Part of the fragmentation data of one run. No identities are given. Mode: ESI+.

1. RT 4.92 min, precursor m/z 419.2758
105.0645 11
127.1274 15
137.1412 12
181.1340 16
195.1375 13
197.1493 34
199.0979 12
211.1364 28
213.1508 65
227.1660 34
253.2985 19
255.1281 69
267.2150 13
269.2104 44
271.1565 100
275.2843 22
285.2902 11
287.1147 59
293.2530 12
309.2707 11
313.2243 40
315.2344 18
327.2307 23
329.2587 25
331.2816 13
343.4248 13
345.1985 93
347.2585 18
359.1931 14
361.1951 14
383.3916 14
385.3302 26
387.2584 58
389.3644 28
401.2491 85
402.2690 28

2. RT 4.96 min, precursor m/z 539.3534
123.0335 13
137.0701 5
141.1490 2
157.0463 7
179.0752 2
181.0084 18
197.1002 3
199.1930 3
215.0383 67
255.1743 2
273.1030 4
281.1218 3
282.1258 4
283.0832 5
284.0685 4
295.1967 3
409.1546 10
411.2313 9
427.2176 14
429.3504 3
445.2256 68
463.2402 100
465.3495 2
479.1616 3
480.6905 3
481.3155 29
505.2025 2
506.1248 21
507.2477 5
520.7227 3
521.5175 26
522.1952 60
530.6087 4

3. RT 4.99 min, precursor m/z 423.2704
99.1200 3
123.1306 3
135.1463 3
139.1841 5
157.0584 5
179.1922 3
181.2337 3
195.2058 3
197.1574 3
207.0674 3
213.2329 6
215.1483 13
217.2185 4
223.2125 3
253.2363 4
277.3223 4
289.2079 3
291.2348 4
295.3108 3
311.3727 5
323.1917 4
329.2296 23
335.2847 8
345.7538 5
347.2697 100
348.0866 3
349.3932 6
363.2849 14
365.2741 65
387.3238 4
389.4257 3
391.2451 7
404.7357 4
405.4448 36
406.2331 6
414.8745 11

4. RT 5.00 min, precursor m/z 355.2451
165.1003 5
195.1228 49
195.9388 3
209.1252 4
241.2105 100
267.1803 2
277.2135 13
285.1776 78
286.1067 2
309.2763 4
323.2704 6
337.2578 7

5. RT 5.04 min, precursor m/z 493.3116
157.1544 9
195.1382 10
211.2618 8
213.1585 11
227.1543 8
245.1790 11
255.2468 8
267.2182 13
271.1664 23
285.2556 18
287.1828 11
301.1435 12
303.1036 8
307.2485 8
313.2564 8
329.2421 8
343.2061 22
345.2335 16
359.2977 12
361.2812 18
365.3472 17
381.2469 8
383.2453 8
391.4679 9
399.3291 20
403.3314 8
405.3860 11
417.1031 41
419.3095 49
433.3665 15
435.3365 100
459.3723 13
461.3974 34
475.2936 89
476.3379 14
484.5739 25

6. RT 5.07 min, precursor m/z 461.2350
102.0912 4
103.0388 9
123.0413 26
137.0569 27
138.0649 7
139.0725 14
140.0806 4
140.1431 4
179.1040 4
181.0830 48
183.0622 17
193.1195 5
195.0985 58
197.0778 21
197.1142 13
209.1140 10
237.1090 7
237.1453 17
239.1246 14
253.1405 22
255.1196 99
255.1563 16
269.1350 37
269.1716 11
295.1509 4
311.1821 6
313.1614 30
313.1956 6
327.1780 4
329.1568 32
369.2191 5
371.2021 4
387.2008 32
414.2842 4
429.2094 5
461.2333 100

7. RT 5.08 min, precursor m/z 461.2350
122.9508 6
136.9570 11
139.0824 5
181.0140 19
182.9878 6
195.0337 36
197.0439 15
209.1535 13
235.0987 3
237.1194 19
239.1017 9
251.2019 4
253.0963 23
255.0791 85
267.1384 5
269.1076 46
295.2043 4
311.1549 10
313.1399 41
327.1881 11
329.1521 47
330.1700 3
369.1981 20
371.2523 8
372.2392 5
387.1902 100
401.2628 7
403.3391 5
411.3013 3
414.4001 5
427.2658 6
429.2546 17
431.3357 3
442.3555 3
443.3214 18
444.2865 10

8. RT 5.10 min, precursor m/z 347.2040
102.0916 69
109.0639 35
111.0798 35
113.0597 62
123.0798 100
139.0708 40
140.1435 58
149.0611 38
168.8350 30
180.1265 26
186.8229 27
195.0967 39
217.9077 27
219.1035 36
219.1368 90
243.1315 90
258.0010 26
270.1685 52
275.1580 84
275.2420 30
277.1425 30
287.1599 77
303.7807 24
303.8017 27
329.2159 58
335.1622 28

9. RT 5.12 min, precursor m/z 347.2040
123.0672 7
177.9822 4
179.2038 5
183.2103 4
197.1361 5
199.2172 8
201.1651 7
202.1694 4
209.1237 5
217.1381 4
219.1360 8
235.1197 9
241.1396 8
247.1618 4
249.1348 7
251.2389 7
257.3208 4
259.2258 8
265.2505 5
270.1627 12
273.2145 17
275.2883 6
284.2876 7
287.3262 13
289.2747 25
300.1758 4
301.2289 16
302.2165 7
305.2650 5
311.2023 22
312.2447 16
315.2468 67
317.2932 4
319.3931 12
329.1779 100
330.2488 42

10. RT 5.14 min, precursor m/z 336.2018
83.1171 3
85.0944 3
95.0582 6
97.0812 5
99.0858 7
101.1159 9
111.0712 7
113.0282 8
115.1328 5
123.0752 13
125.1399 4
127.0981 6
131.0916 5
141.1259 4
149.1674 3
153.1420 5
173.0793 3
201.1898 3
220.1508 3
234.2078 3
236.1503 9
238.1429 3
243.1648 3
245.1459 6
251.2028 3
264.1824 4
265.2714 3
273.2401 6
278.2728 8
300.2037 8
301.2106 16
304.2250 12
306.2324 3
308.3182 4
318.1929 100
319.1439 44

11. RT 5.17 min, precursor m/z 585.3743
165.0107 8
166.0966 3
177.0345 7
184.0906 17
195.0260 13
202.0525 15
207.0453 10
241.2150 3
253.0919 16
269.1810 5
271.1091 14
283.1216 61
284.1497 79
285.1080 12
302.1563 9
315.2278 16
329.2329 6
359.1681 73
385.3581 47
386.2904 3
402.2208 30
467.3630 26
468.2947 3
485.3749 86
486.3977 10
497.4089 3
509.3721 2
521.3812 9
525.3724 4
527.4884 4
550.3082 3
553.3412 100
554.3430 3
566.9119 5
567.5937 7
568.4922 3

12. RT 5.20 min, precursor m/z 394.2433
97.0647 11
99.0440 11
99.0803 4
101.0594 9
102.1041 3
106.8584 3
111.0798 5
112.1415 3
113.0595 6
115.0753 7
115.8518 3
123.0801 11
130.0855 3
131.0698 12
135.0800 12
137.0954 5
140.1078 4
140.1429 5
144.1024 5
157.0850 4
161.8612 3
169.0866 5
201.1232 3
209.1166 100
222.1479 4
233.1495 17
234.1534 8
256.1510 4
266.2018 4
292.2022 6
334.1323 4
336.1870 4
376.2103 8

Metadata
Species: Homo sapiens
Acquired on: LTQ Orbitrap Velos
Study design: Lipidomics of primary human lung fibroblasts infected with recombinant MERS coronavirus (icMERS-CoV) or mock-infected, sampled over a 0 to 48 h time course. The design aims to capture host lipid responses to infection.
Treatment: icMERS-CoV infection
Method: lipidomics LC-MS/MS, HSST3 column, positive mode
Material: primary lung fibroblasts
Time: 36 h
Title: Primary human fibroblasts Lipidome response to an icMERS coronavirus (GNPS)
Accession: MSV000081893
